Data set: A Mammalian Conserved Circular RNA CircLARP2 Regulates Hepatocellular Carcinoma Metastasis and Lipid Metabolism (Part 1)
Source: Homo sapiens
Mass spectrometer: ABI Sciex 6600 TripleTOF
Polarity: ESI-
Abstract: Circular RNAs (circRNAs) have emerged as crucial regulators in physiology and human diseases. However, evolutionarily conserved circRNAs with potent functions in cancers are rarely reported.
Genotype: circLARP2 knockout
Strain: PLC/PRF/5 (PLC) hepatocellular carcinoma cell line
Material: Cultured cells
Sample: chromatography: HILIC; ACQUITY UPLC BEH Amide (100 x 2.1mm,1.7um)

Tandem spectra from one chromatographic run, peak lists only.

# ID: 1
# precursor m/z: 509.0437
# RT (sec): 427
m/e       Intensity
-------------------
78.960    112
128.035   37
170.999   37
243.028   999
243.091   37
326.966   75
344.975   206
502.247   75
//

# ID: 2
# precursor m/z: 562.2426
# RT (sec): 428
m/e       Intensity
-------------------
78.956    250
208.106   250
238.983   250
243.028   749
244.124   500
253.043   250
259.098   250
299.082   250
305.018   250
316.112   250
318.013   500
319.014   250
323.029   999
323.042   250
344.972   250
384.990   250
397.937   250
399.152   250
402.987   250
442.203   500
518.234   250
544.195   250
544.232   500
545.206   250
545.235   250
562.247   749
//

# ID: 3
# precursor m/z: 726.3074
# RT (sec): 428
m/e       Intensity
-------------------
179.056   500
281.092   999
383.112   999
447.984   500
461.193   999
490.025   500
505.208   500
580.210   500
581.290   500
682.251   500
682.284   999
//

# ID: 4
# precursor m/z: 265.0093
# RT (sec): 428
m/e       Intensity
-------------------
78.961    999
96.956    240
96.961    160
118.953   80
//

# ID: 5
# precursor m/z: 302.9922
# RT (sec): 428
m/e       Intensity
-------------------
78.960    999
128.030   56
187.119   56
//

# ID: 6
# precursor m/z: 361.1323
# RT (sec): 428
m/e       Intensity
-------------------
59.020    333
78.958    666
128.034   999
145.061   333
154.062   666
181.064   333
185.056   333
259.019   333
282.080   333
//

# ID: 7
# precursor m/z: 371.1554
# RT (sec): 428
m/e       Intensity
-------------------
41.996    500
59.012    500
127.048   500
128.038   999
145.064   500
153.026   500
171.077   500
242.117   999
//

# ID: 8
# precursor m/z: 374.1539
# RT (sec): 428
m/e       Intensity
-------------------
59.015    999
113.035   999
154.062   999
197.129   999
241.115   999
//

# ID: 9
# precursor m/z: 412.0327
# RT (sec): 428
m/e       Intensity
-------------------
78.958    999
96.967    333
110.033   333
111.017   333
122.985   333
128.075   333
146.039   333
150.979   333
243.028   666
288.034   666
300.988   666
//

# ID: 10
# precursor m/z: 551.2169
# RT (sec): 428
m/e       Intensity
-------------------
78.957    81
88.044    325
88.047    81
113.038   81
128.037   81
168.025   81
185.056   407
196.069   81
196.084   163
243.004   81
243.028   999
244.028   163
285.118   407
323.032   81
402.973   81
462.165   163
533.007   163
551.223   616
//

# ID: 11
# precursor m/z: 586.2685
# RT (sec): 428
m/e       Intensity
-------------------
71.011    333
100.039   666
101.022   333
101.028   333
119.035   666
160.062   999
185.052   666
243.025   999
267.098   333
285.116   999
302.980   333
321.199   333
365.178   666
423.992   333
542.224   333
542.290   333
551.200   333
551.223   999
568.274   333
//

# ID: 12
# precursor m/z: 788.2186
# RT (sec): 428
m/e       Intensity
-------------------
242.270   44
243.025   999
243.089   22
338.050   22
623.966   22
624.037   22
682.068   22
682.119   44
682.141   88
682.248   44
728.055   22
788.220   149
//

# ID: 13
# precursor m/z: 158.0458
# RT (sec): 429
m/e       Intensity
-------------------
61.989    999
//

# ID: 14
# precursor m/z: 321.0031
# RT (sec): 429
m/e       Intensity
-------------------
59.016    91
74.026    36
78.958    999
89.029    55
96.967    36
100.036   73
128.037   55
156.934   36
284.981   73
284.995   36
302.990   36
//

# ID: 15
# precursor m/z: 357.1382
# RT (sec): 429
m/e       Intensity
-------------------
71.016    400
75.006    599
78.962    400
88.031    200
89.024    200
113.038   400
114.044   200
115.008   599
126.063   200
127.047   200
153.059   200
171.009   200
198.120   200
223.118   999
225.047   200
241.123   599
242.115   599
242.124   200
320.861   400
//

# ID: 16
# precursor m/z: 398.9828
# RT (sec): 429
m/e       Intensity
-------------------
59.012    103
78.960    999
133.011   206
152.992   103
171.007   808
243.023   206
244.028   103
245.036   103
302.983   103
344.936   103
362.950   309
//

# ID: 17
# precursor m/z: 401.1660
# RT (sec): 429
m/e       Intensity
-------------------
59.012    333
78.955    666
119.035   333
128.040   999
133.015   333
146.045   333
154.061   333
167.039   333
171.001   666
181.056   333
184.109   333
194.929   333
228.097   666
241.126   333
242.115   333
295.134   333
313.151   333
341.110   333
344.939   333
357.125   666
357.138   333
//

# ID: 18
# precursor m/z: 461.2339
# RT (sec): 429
m/e       Intensity
-------------------
89.020    333
96.009    666
119.038   333
144.079   666
145.096   333
156.075   333
174.971   333
179.046   666
195.047   333
202.076   666
202.112   333
228.097   666
243.019   666
289.070   333
289.085   333
299.082   999
299.094   333
313.141   333
324.126   333
333.064   333
341.103   333
364.097   333
387.191   666
399.202   333
417.194   666
417.215   999
418.133   333
444.091   333
//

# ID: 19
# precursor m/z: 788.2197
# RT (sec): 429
m/e       Intensity
-------------------
78.957    42
241.038   42
243.025   999
358.126   84
359.127   42
478.172   84
788.228   256
//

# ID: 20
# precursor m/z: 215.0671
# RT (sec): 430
m/e       Intensity
-------------------
112.019   999
//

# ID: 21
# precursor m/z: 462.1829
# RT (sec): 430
m/e       Intensity
-------------------
78.961    132
87.058    66
96.010    661
119.024   66
119.036   66
132.033   66
137.035   66
140.033   66
144.079   264
153.063   132
179.048   999
180.084   66
181.107   66
184.071   654
184.083   420
197.056   66
202.074   330
241.091   132
267.109   399
285.116   198
289.075   132
299.089   589
300.048   132
333.062   198
342.136   132
444.088   132
444.111   132
444.180   132
//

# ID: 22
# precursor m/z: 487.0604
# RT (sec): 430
m/e       Intensity
-------------------
78.962    225
96.003    21
96.967    21
179.048   85
184.077   21
242.268   43
243.028   999
244.032   21
267.116   21
299.084   43
307.101   21
324.109   21
333.082   21
452.199   21
//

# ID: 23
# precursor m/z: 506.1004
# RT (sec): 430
m/e       Intensity
-------------------
78.960    400
122.128   200
123.051   200
128.034   599
171.075   200
179.041   200
201.032   400
224.066   599
243.015   999
249.047   200
256.047   200
272.104   200
290.015   200
304.055   400
377.151   200
488.161   200
//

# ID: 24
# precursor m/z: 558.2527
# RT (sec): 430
m/e       Intensity
-------------------
78.961    44
96.968    22
126.018   11
128.032   44
146.046   78
158.921   11
192.984   11
193.000   11
201.036   11
201.100   95
207.037   11
209.078   11
210.999   22
224.070   11
227.099   11
230.941   22
272.960   22
290.958   22
312.127   22
330.137   22
346.049   345
347.061   33
411.198   22
429.211   364
430.207   22
514.259   22
556.501   22
558.256   999
//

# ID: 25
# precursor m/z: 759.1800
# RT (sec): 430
m/e       Intensity
-------------------
128.034   35
143.052   35
254.068   35
272.088   206
304.060   175
306.080   96
338.040   128
342.155   52
346.038   35
346.054   87
376.129   69
408.112   35
410.124   52
425.090   35
429.213   69
454.111   102
486.068   52
558.073   35
558.233   180
558.253   218
559.239   35
630.159   35
644.109   35
681.202   253
682.204   35
715.195   157
716.198   35
759.174   999
//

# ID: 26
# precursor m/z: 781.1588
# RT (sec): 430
m/e       Intensity
-------------------
243.028   71
272.086   283
294.061   71
304.062   142
306.070   71
306.087   213
326.042   142
338.050   213
342.152   142
346.054   71
376.123   71
410.113   71
429.208   71
451.047   71
454.105   142
473.012   71
473.046   71
558.256   142
558.266   71
681.155   142
681.199   283
703.168   283
715.168   142
715.195   213
737.171   142
759.170   687
759.209   282
781.159   999
//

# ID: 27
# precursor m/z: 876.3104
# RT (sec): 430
m/e       Intensity
-------------------
87.002    12
290.087   36
326.042   12
360.025   12
429.205   12
454.099   12
466.140   24
632.073   12
681.202   24
712.923   12
715.187   12
737.152   12
759.151   12
759.174   36
775.256   12
781.155   24
873.524   12
876.304   999
//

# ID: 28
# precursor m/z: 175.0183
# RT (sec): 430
m/e       Intensity
-------------------
59.014    999
88.039    999
//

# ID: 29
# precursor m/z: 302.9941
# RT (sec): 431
m/e       Intensity
-------------------
78.958    578
85.039    231
86.019    116
102.003   347
120.010   999
131.037   116
143.047   347
166.981   116
175.012   347
//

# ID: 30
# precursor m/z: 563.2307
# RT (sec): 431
m/e       Intensity
-------------------
78.958    78
111.022   78
113.037   157
114.019   157
128.034   78
131.048   314
161.044   157
181.062   78
185.060   78
196.069   78
213.100   157
228.063   157
272.951   157
282.077   157
299.084   157
299.099   235
310.110   157
318.954   157
323.017   157
326.108   157
328.123   157
343.093   235
384.982   235
399.152   392
443.182   392
448.165   157
519.216   480
563.227   999
//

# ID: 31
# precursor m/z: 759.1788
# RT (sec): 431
m/e       Intensity
-------------------
128.035   18
179.042   18
196.055   18
214.051   36
255.056   18
263.258   18
272.088   115
288.068   36
298.159   36
304.043   36
304.060   117
306.080   89
338.042   141
376.134   112
376.150   36
399.160   54
420.121   36
454.114   129
563.237   36
630.120   36
644.101   71
681.206   369
715.138   35
715.168   189
715.202   212
716.176   36
741.197   36
759.170   999
//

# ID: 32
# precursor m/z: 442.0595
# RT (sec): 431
m/e       Intensity
-------------------
78.958    200
101.021   200
118.056   200
128.032   200
221.095   200
243.039   400
277.993   200
293.069   200
296.084   200
311.093   999
312.085   200
313.108   200
326.128   200
353.126   200
378.134   200
380.145   200
396.140   599
396.156   400
422.108   200
440.099   200
440.126   799
//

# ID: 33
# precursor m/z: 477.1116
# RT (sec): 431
m/e       Intensity
-------------------
74.022    103
78.960    732
101.021   103
160.056   103
176.047   103
211.035   103
214.123   103
228.057   103
229.083   309
233.071   206
233.084   103
243.030   999
256.139   309
258.075   206
311.080   103
357.117   103
358.126   206
358.145   103
399.129   103
440.134   206
//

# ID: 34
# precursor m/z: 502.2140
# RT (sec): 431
m/e       Intensity
-------------------
78.956    200
128.032   200
154.061   200
197.056   200
243.030   999
258.027   200
277.998   400
299.080   200
358.132   200
369.174   400
384.982   200
484.201   400
502.215   400
//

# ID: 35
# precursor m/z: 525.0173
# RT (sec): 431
m/e       Intensity
-------------------
78.958    248
128.032   62
164.031   62
174.043   62
243.023   999
262.126   62
306.102   62
334.111   62
339.079   186
378.080   62
450.101   62
450.140   62
463.135   62
507.121   124
//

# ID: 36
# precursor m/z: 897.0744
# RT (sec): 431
m/e       Intensity
-------------------
462.089   200
509.043   400
631.020   200
698.303   200
728.142   999
728.164   599
732.965   200
732.999   599
897.070   599
//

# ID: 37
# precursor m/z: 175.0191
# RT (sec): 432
m/e       Intensity
-------------------
59.014    999
78.963    500
88.044    500
//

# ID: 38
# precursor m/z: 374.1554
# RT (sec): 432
m/e       Intensity
-------------------
78.963    400
96.006    200
101.068   200
114.017   200
127.050   200
128.037   599
130.090   200
140.010   200
145.066   200
146.045   999
165.098   200
166.091   400
171.007   200
180.101   599
199.069   200
210.081   599
214.055   200
227.109   200
251.140   200
259.132   200
264.059   200
295.112   200
295.137   400
339.115   799
356.140   200
357.119   400
374.158   200
//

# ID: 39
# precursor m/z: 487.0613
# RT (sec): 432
m/e       Intensity
-------------------
78.960    160
243.028   999
244.032   28
//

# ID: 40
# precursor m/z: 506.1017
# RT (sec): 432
m/e       Intensity
-------------------
78.952    42
78.961    84
120.009   42
123.056   42
128.034   125
143.050   84
153.066   84
155.028   42
171.071   42
180.074   42
197.042   42
201.034   125
215.055   42
224.066   369
231.037   42
243.030   999
249.053   84
256.034   42
260.090   42
272.086   42
304.060   84
342.131   42
420.971   42
462.104   42
487.252   42
//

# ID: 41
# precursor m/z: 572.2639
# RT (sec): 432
m/e       Intensity
-------------------
78.960    99
128.029   99
169.063   99
201.030   99
229.083   198
243.019   99
243.036   198
255.119   99
272.088   99
273.118   298
273.134   99
338.039   99
351.157   99
382.131   99
413.177   99
426.168   99
426.211   99
443.200   99
513.039   99
528.281   99
537.239   99
542.303   99
554.239   198
554.272   99
555.259   198
572.270   999
//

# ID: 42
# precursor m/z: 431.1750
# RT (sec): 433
m/e       Intensity
-------------------
59.018    500
78.960    500
88.033    250
96.009    749
96.963    500
113.035   250
128.034   250
131.042   250
138.977   250
145.062   500
153.066   250
166.060   250
167.050   500
171.007   250
179.046   749
184.073   250
202.063   250
209.103   250
210.087   999
210.104   749
281.089   749
293.117   500
293.136   999
302.071   500
311.125   500
384.150   500
396.109   749
396.128   500
//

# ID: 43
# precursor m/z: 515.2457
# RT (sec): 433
m/e       Intensity
-------------------
71.018    73
78.968    146
96.964    73
115.004   73
128.037   146
129.063   73
132.033   73
136.965   73
145.064   73
154.064   73
170.990   73
179.044   73
199.116   73
200.097   73
202.077   73
210.091   146
215.043   73
243.030   146
287.167   73
293.107   73
293.129   146
311.125   73
357.220   73
399.227   292
400.225   999
471.247   146
471.268   146
498.036   146
//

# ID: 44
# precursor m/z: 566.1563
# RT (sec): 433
m/e       Intensity
-------------------
61.983    400
61.989    999
78.960    200
96.960    200
105.995   200
128.037   200
198.057   200
210.997   200
225.085   200
243.021   200
271.044   200
271.067   200
304.057   200
306.055   200
306.077   200
318.003   200
323.019   400
323.047   400
399.242   200
400.222   400
433.998   200
515.238   400
515.263   599
548.018   200
//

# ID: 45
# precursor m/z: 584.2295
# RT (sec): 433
m/e       Intensity
-------------------
96.956    215
243.010   108
243.034   323
261.049   108
282.035   108
306.077   108
318.018   108
323.017   108
346.041   108
346.056   108
380.003   108
400.202   108
402.998   108
429.959   108
464.006   108
469.961   108
469.988   108
540.165   108
540.201   538
540.236   108
541.210   108
555.020   108
584.224   999
//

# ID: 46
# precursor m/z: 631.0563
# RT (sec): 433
m/e       Intensity
-------------------
87.006    333
143.038   333
212.149   333
290.070   333
290.091   666
304.047   333
343.151   333
364.982   333
365.063   333
387.158   333
467.020   666
498.014   333
519.995   333
532.991   333
584.217   333
584.241   333
631.059   999
//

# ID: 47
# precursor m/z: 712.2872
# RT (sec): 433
m/e       Intensity
-------------------
226.083   68
243.021   137
270.096   68
323.009   68
447.166   137
461.174   205
491.177   137
491.189   137
491.208   68
492.174   68
631.048   68
632.189   137
653.065   68
680.091   68
680.109   68
682.225   68
682.255   68
682.273   68
712.289   999
//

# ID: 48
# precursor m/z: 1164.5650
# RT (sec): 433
m/e       Intensity
-------------------
808.096   370
808.124   748
829.992   93
830.077   463
1164.579  999
//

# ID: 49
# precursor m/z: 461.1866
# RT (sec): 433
m/e       Intensity
-------------------
78.958    666
96.961    999
98.954    333
128.034   333
158.015   333
178.877   333
215.059   333
243.019   333
327.988   666
411.973   333
444.008   333
//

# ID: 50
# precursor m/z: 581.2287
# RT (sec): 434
m/e       Intensity
-------------------
78.958    116
96.961    231
118.048   116
158.926   116
171.040   231
176.924   116
215.065   116
216.903   116
238.988   231
271.113   116
272.956   231
305.082   116
315.116   116
323.029   578
324.025   116
328.041   231
337.030   116
346.048   231
384.979   347
402.990   578
403.007   231
408.010   231
426.011   231
540.054   999
540.080   231
563.037   919
564.024   231
581.232   462
//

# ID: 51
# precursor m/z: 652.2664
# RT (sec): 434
m/e       Intensity
-------------------
323.027   400
328.029   200
386.158   200
402.973   200
407.995   200
540.021   200
540.054   400
541.037   200
563.007   200
608.240   400
652.265   999
//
